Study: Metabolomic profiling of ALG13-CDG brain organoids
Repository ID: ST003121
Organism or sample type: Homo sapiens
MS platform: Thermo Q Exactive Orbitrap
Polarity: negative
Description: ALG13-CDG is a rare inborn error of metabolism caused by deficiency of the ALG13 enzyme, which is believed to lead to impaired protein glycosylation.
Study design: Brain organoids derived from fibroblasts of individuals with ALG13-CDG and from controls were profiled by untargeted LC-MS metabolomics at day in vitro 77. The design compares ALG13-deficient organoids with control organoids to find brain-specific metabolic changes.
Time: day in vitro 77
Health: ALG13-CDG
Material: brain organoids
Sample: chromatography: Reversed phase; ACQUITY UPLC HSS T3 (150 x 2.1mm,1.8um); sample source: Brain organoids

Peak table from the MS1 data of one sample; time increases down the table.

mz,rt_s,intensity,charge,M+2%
252.160,1758,2.0e6,1,-
380.328,1760,1.1e6,1,-
365.280,1761,6.1e6,1,-
412.270,1761,2.3e6,1,-
321.210,1761,2.0e6,1,-
320.306,1761,2.0e6,1,-
347.270,1761,9.5e5,1,-
393.312,1761,6.1e5,-,-
481.258,1761,7.5e5,1,-
293.187,1762,6.0e5,-,-
415.318,1763,1.5e6,1,-
371.291,1763,1.4e7,1,2
397.226,1763,3.3e6,1,-
284.223,1763,2.9e6,1,-
180.176,1763,7.1e5,-,-
386.291,1764,4.3e6,1,-
334.238,1764,2.7e6,1,-
464.302,1764,1.0e6,1,-
441.334,1765,7.4e5,1,-
414.334,1766,6.8e5,-,-
369.275,1767,4.3e6,1,-
429.297,1767,1.1e6,1,19
441.253,1769,1.3e6,1,-
313.238,1769,9.8e5,-,-
357.275,1770,5.4e6,1,-
223.170,1770,6.1e5,-,-
382.259,1770,8.7e5,1,-
578.491,1770,5.9e5,1,-
353.280,1771,2.4e6,1,-
337.285,1772,1.8e6,1,-
485.279,1772,8.5e5,-,-
536.408,1773,8.5e5,-,-
397.307,1774,1.4e6,1,-
451.354,1774,1.0e6,1,-
341.127,1774,2.5e6,1,-
366.265,1774,1.6e6,1,-
415.354,1774,1.1e6,1,-
529.303,1775,2.8e6,1,-
449.302,1775,2.1e6,1,-
250.145,1775,1.8e6,1,-
293.179,1776,7.8e6,1,5
87.045,1777,1.9e7,-,-
430.365,1777,6.5e6,1,3
370.343,1777,1.4e6,1,-
359.254,1777,1.1e6,1,-
430.329,1778,1.3e6,1,-
542.455,1778,5.7e5,-,-
507.274,1778,1.3e6,1,-
295.202,1778,8.0e5,-,-
262.181,1778,8.0e5,-,-
466.366,1778,6.1e5,-,-
321.219,1779,1.5e6,1,-
270.207,1779,9.7e5,-,-
199.170,1780,3.8e6,1,-
297.243,1780,2.7e6,1,-
324.254,1780,1.1e6,1,-
421.307,1781,1.2e6,1,-
372.294,1781,6.6e5,-,-
130.944,1782,1.2e7,-,-
362.254,1782,3.6e6,1,-
531.274,1783,7.7e5,1,-
269.187,1783,6.2e5,-,-
205.160,1783,3.1e6,1,-
439.318,1783,1.3e6,1,-
165.041,1783,7.1e5,-,-
379.296,1784,1.2e6,1,-
346.249,1785,1.8e6,1,-
428.313,1786,1.3e6,1,-
130.944,1787,1.3e7,-,-
320.259,1787,6.9e5,-,-
319.227,1787,5.7e5,-,-
380.280,1788,6.9e6,1,3
389.257,1788,1.8e6,1,33
414.286,1788,9.3e5,1,-
192.139,1788,9.2e5,-,-
413.302,1789,1.8e7,1,3
272.223,1789,3.2e6,1,-
139.077,1789,2.9e6,1,-
399.286,1789,1.2e6,1,-
213.197,1789,5.6e5,-,-
296.223,1790,2.6e6,1,-
422.339,1790,6.1e5,-,-
465.334,1792,1.2e6,1,-
340.249,1792,9.4e5,1,-
284.223,1792,5.2e6,1,-
130.944,1793,1.4e7,-,-
330.228,1793,9.6e5,-,-
347.270,1793,8.1e5,-,-
653.302,1793,7.9e5,1,-
247.170,1793,7.3e5,-,-
320.199,1793,5.6e5,-,-
400.307,1793,4.9e6,1,-
453.334,1794,2.3e6,-,-
429.334,1794,1.9e6,1,-
407.291,1794,1.1e6,1,-
338.270,1794,6.0e5,-,-
129.056,1795,2.5e6,-,-
424.343,1795,1.7e6,1,-
297.254,1796,1.2e6,1,-
441.297,1796,1.0e6,1,-
454.337,1796,5.6e5,-,-
421.380,1796,2.7e6,1,-
433.307,1796,2.5e6,1,-
337.205,1796,1.8e6,1,-
227.213,1796,7.3e5,-,-
130.944,1797,1.3e7,-,-
401.131,1797,1.6e6,-,-
335.270,1797,1.4e6,1,-
337.285,1797,1.3e6,-,-
462.152,1797,7.1e5,-,-
397.307,1798,2.5e6,1,-
424.307,1798,1.0e6,-,-
362.269,1798,6.7e5,-,-
371.291,1799,2.5e6,1,-
550.460,1801,1.1e6,1,-
485.360,1803,1.3e6,1,-
339.199,1804,1.1e7,1,4
461.152,1804,3.9e6,-,-
483.344,1804,1.3e6,1,-
505.302,1804,2.5e6,1,-
413.338,1804,1.4e6,1,-
192.139,1804,9.0e5,-,-
531.318,1804,7.0e5,1,-
353.317,1804,6.0e5,-,-
380.280,1805,1.4e7,1,2
320.259,1805,1.0e6,1,-
366.265,1805,6.3e5,-,-
376.270,1805,3.3e6,-,-
509.289,1805,2.5e6,1,-
368.280,1805,1.4e6,1,-
356.235,1805,7.5e5,1,38
467.350,1806,1.3e6,1,-
381.231,1807,1.2e6,1,-
377.272,1807,1.2e6,-,-
271.228,1808,2.6e6,1,18
272.223,1808,2.6e6,1,-
653.302,1808,8.0e5,1,-
87.045,1808,1.8e7,-,-
299.234,1808,4.1e6,1,-
212.166,1808,1.9e6,1,-
342.264,1808,1.1e6,1,-
484.376,1808,6.1e5,1,-
429.297,1809,2.2e6,1,-
369.275,1809,3.1e6,1,-
87.045,1810,1.8e7,-,-
455.328,1810,7.5e5,1,-
299.259,1811,1.5e6,1,-
405.287,1811,1.4e6,1,-
225.186,1811,7.4e5,-,-
425.258,1812,5.7e5,-,-
283.239,1812,3.9e6,1,-
142.124,1812,3.7e6,-,-
197.155,1812,1.9e6,1,-
481.329,1812,1.1e6,1,-
365.281,1813,1.7e6,1,-
376.262,1813,1.4e6,1,35
386.291,1813,9.9e5,-,-
405.312,1813,7.0e5,1,-
87.045,1814,1.8e7,-,-
493.329,1814,8.7e5,1,-
393.312,1815,2.0e6,1,-
332.270,1815,8.2e5,-,-
87.045,1815,1.8e7,-,-
442.292,1815,7.1e5,-,-
319.227,1816,1.5e6,1,-
441.370,1816,7.6e5,-,-
438.359,1816,6.7e6,1,3
213.186,1817,8.6e5,-,-
384.254,1817,6.2e5,-,-
487.354,1817,6.0e5,1,-
284.223,1817,5.1e6,1,-
345.194,1817,6.2e5,-,-
431.313,1818,1.5e6,1,-
371.291,1818,1.2e6,1,-
114.093,1819,2.4e6,-,-
351.253,1819,9.3e5,1,-
406.296,1819,5.8e5,-,-
368.328,1820,2.1e6,1,-
428.349,1820,4.1e6,1,-
115.921,1821,1.8e7,-,-
196.171,1821,2.4e6,1,-
391.274,1821,1.6e6,1,-
468.381,1822,7.2e5,1,-
408.359,1823,6.8e5,-,-
481.402,1823,6.3e5,1,-
354.264,1823,4.5e6,1,-
417.333,1824,1.3e6,1,-
397.307,1825,1.3e6,-,-
415.317,1826,1.3e7,1,3
416.302,1826,1.9e6,1,-
471.381,1827,7.0e5,-,-
158.119,1827,1.3e7,1,-
227.213,1827,7.2e6,1,-
401.302,1827,1.6e6,1,-
139.077,1827,1.2e6,-,-
427.318,1828,5.6e6,1,3
304.228,1828,1.1e6,1,-
403.273,1828,1.2e6,-,-
87.045,1830,1.9e7,-,-
413.375,1830,4.7e6,1,3
